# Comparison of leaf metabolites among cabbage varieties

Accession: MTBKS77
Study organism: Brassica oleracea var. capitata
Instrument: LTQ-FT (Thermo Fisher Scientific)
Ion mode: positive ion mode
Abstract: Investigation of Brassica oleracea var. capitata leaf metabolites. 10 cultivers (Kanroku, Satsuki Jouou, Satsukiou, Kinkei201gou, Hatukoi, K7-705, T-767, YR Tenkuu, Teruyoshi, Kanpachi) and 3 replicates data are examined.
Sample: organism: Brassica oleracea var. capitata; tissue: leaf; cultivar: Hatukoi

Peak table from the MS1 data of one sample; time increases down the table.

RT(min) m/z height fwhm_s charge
14.69 207.110 7.4e4 10 -
14.74 207.113 2.6e5 9 -
14.77 630.142 9.1e4 14 1
14.80 385.106 1.5e5 9 1
14.80 471.103 7.1e4 12 1
14.80 660.113 6.8e4 7 -
14.80 659.913 6.0e4 7 -
14.83 482.089 2.0e5 11 1
15.10 220.118 8.1e4 10 -
15.16 235.180 2.1e5 87 -
15.24 354.078 3.8e5 10 1
15.24 354.075 6.3e4 14 -
15.48 811.418 8.3e4 407 -
15.58 235.180 2.2e5 20 -
15.79 376.029 6.0e4 497 -
16.09 235.180 2.4e5 29 -
16.14 392.148 1.9e5 12 1
16.41 235.180 2.4e5 32 -
16.62 355.102 5.2e5 14 1
16.62 355.099 9.0e4 14 -
16.62 355.094 6.9e4 12 1
16.64 378.035 3.9e5 447 -
17.12 205.097 2.3e5 10 -
17.12 246.124 1.0e5 10 -
17.12 205.096 6.4e4 8 -
17.15 653.158 3.7e5 10 1
17.15 670.184 1.5e5 10 -
17.18 466.095 7.4e5 17 1
17.18 369.111 6.2e5 14 1
17.18 483.121 2.2e5 19 1
17.18 205.097 1.2e5 12 -
17.18 369.108 1.1e5 17 -
17.18 369.102 1.0e5 14 1
17.18 914.156 1.0e5 11 1
17.18 931.183 8.3e4 11 1
17.18 834.200 7.4e4 9 1
17.21 817.173 2.3e5 9 1
17.21 1101.695 1.9e5 27 -
17.21 449.068 1.3e5 11 1
17.33 235.180 2.4e5 47 -
17.54 566.208 1.7e5 11 1
17.57 235.180 2.8e5 18 -
17.57 380.032 1.5e5 444 1
17.57 379.038 7.2e4 291 1
17.64 702.296 2.1e5 8 1
17.64 685.270 8.8e4 8 -
18.19 235.180 2.7e5 35 -
18.22 386.050 2.7e5 10 1
18.22 377.041 7.9e4 382 -
18.31 339.107 1.2e5 11 1
18.34 355.102 1.0e5 12 -
18.34 236.184 6.0e4 12 -
18.48 235.180 2.7e5 40 1
18.51 318.156 1.0e6 10 1
18.51 318.153 1.9e5 10 1
18.51 318.149 1.7e5 9 1
18.59 700.281 2.4e5 10 1
18.59 399.120 2.0e5 8 1
18.68 496.105 3.8e5 10 1
18.68 399.122 3.4e5 12 1
18.68 513.131 7.5e4 10 -
18.68 479.078 6.1e4 12 -
18.86 379.038 6.0e4 89 -
18.89 470.104 1.0e5 9 -
19.01 613.126 1.4e5 9 1
19.07 633.202 9.5e4 10 -
19.14 235.180 2.9e5 35 -
19.14 332.171 1.4e5 8 -
19.17 663.213 8.5e4 9 -
19.28 236.184 6.1e4 42 -
19.35 404.155 2.6e5 12 1
19.35 790.276 8.3e4 8 1
19.35 225.076 6.6e4 8 -
19.38 556.105 3.9e5 8 1
19.41 374.144 1.4e5 11 1
19.44 387.201 1.5e5 9 -
19.49 380.032 1.3e5 81 -
19.59 236.184 6.4e4 13 -
20.13 236.184 6.3e4 43 -
20.47 341.134 8.2e4 8 -
20.50 251.085 1.1e5 9 -
20.78 235.180 3.3e5 74 -
20.78 418.023 9.5e4 8 -
21.01 437.149 2.3e5 11 1
21.09 869.271 6.5e4 8 -
21.19 235.180 3.2e5 27 1
21.67 235.180 3.3e5 37 -
21.88 236.184 7.3e4 34 -
22.22 235.180 3.4e5 30 -
22.56 236.184 6.8e4 66 -
22.67 235.180 3.2e5 20 -
22.67 380.032 1.4e5 193 -
22.73 496.131 3.2e5 9 1
22.93 323.123 2.7e5 12 1
22.93 306.097 2.7e5 12 1
22.93 628.213 1.1e5 12 1
22.93 914.371 7.2e4 12 1
22.96 235.180 3.3e5 17 -
23.31 531.170 6.7e5 9 1
23.31 772.266 3.6e5 9 1
23.31 772.227 6.4e4 9 1
23.44 235.180 3.3e5 53 -
23.62 501.160 1.1e5 9 -
23.62 742.255 9.6e4 11 1
23.71 469.353 7.1e4 103 -
23.74 236.184 6.8e4 51 -
23.80 236.184 7.2e4 8 -
24.08 236.184 7.6e4 64 -
24.51 811.418 9.9e4 1427 -
24.66 235.180 3.5e5 31 -
24.91 235.180 3.4e5 20 -
25.18 737.228 5.7e5 9 1
25.18 978.323 1.8e5 9 1
25.18 737.193 8.0e4 9 1
25.24 380.032 1.5e5 135 1
25.52 810.917 2.0e5 1740 -
25.52 707.218 1.4e5 10 1
25.65 235.180 3.5e5 15 1
25.80 235.180 3.5e5 15 -
25.80 540.612 8.6e4 222 -
26.27 236.184 8.0e4 58 -
26.66 737.228 8.5e4 11 1
27.08 235.180 3.7e5 84 1
27.08 810.415 2.5e5 1822 -
27.21 469.353 6.2e4 117 -
27.50 236.184 8.4e4 30 -
27.92 235.180 3.7e5 22 1
27.92 469.353 6.2e4 43 -
28.10 469.353 6.3e4 100 -
28.18 235.180 3.7e5 26 1
28.49 236.184 6.4e4 16 -
28.56 236.184 8.5e4 63 -
28.90 235.180 3.7e5 15 -
29.05 235.180 3.7e5 9 -
29.18 235.180 3.7e5 17 -
29.48 235.180 3.8e5 20 -
29.51 540.612 8.3e4 206 -
29.61 236.184 9.9e4 99 -
29.79 235.180 3.9e5 8 -
29.79 380.032 1.6e5 345 1
30.16 235.180 4.0e5 22 -
30.29 235.180 3.8e5 15 -
30.56 235.180 3.9e5 15 -
30.72 609.256 8.3e4 1553 -
30.90 235.180 3.7e5 11 1
31.23 235.180 3.7e5 18 -
31.41 235.180 3.8e5 14 1
31.64 235.180 3.9e5 30 -
32.08 236.184 9.3e4 28 -
32.14 235.180 3.9e5 14 1
32.31 235.180 3.8e5 10 -
32.38 380.032 1.7e5 74 -
32.74 235.180 4.3e5 18 -
32.90 469.353 7.5e4 216 -
33.00 236.184 9.0e4 45 -
33.13 236.184 9.8e4 23 -
33.26 235.180 4.1e5 12 -
33.36 469.353 7.6e4 95 -
33.39 1119.725 1.6e5 817 -
33.52 235.181 3.9e5 8 -
33.66 235.180 4.1e5 26 1
33.82 316.284 1.5e5 10 -
33.85 236.184 9.6e4 39 -
34.11 380.032 1.7e5 39 1
34.34 235.180 4.4e5 32 -
34.48 236.184 9.9e4 30 -
34.61 235.180 4.3e5 37 -
34.74 609.280 6.9e5 1945 -
34.74 378.035 5.6e5 1052 -
34.74 380.032 1.7e5 39 -
35.07 318.300 1.2e5 10 -
35.27 236.184 9.0e4 8 -
35.30 380.032 1.8e5 14 -
35.47 378.035 6.1e5 105 -
35.61 235.180 4.5e5 43 1
35.61 610.283 2.0e5 1928 -
35.61 236.184 1.1e5 72 -
35.78 1118.721 2.3e5 819 -
35.82 469.353 7.5e4 63 1
35.95 235.180 4.2e5 15 -
35.95 469.353 7.6e4 99 -
36.13 235.180 4.4e5 33 -
36.20 726.359 1.5e5 266 1
36.34 236.184 9.6e4 34 -
36.44 404.206 1.8e5 9 -
36.44 762.211 7.9e4 11 1
36.44 790.380 6.8e4 8 1
36.44 249.206 6.6e4 16 -
36.47 266.232 2.3e5 15 1
36.47 387.180 1.4e5 11 1
36.50 504.259 7.0e4 15 -
36.59 253.085 4.5e6 12 1
36.59 253.081 7.6e5 5 1
36.61 253.088 7.4e5 7 1
36.61 253.090 2.0e5 9 1
36.64 253.086 7.6e6 9 1
36.64 505.164 1.7e6 10 1
36.64 937.558 6.8e4 12 -
36.67 253.082 1.3e6 14 1
36.67 254.085 1.7e5 12 -
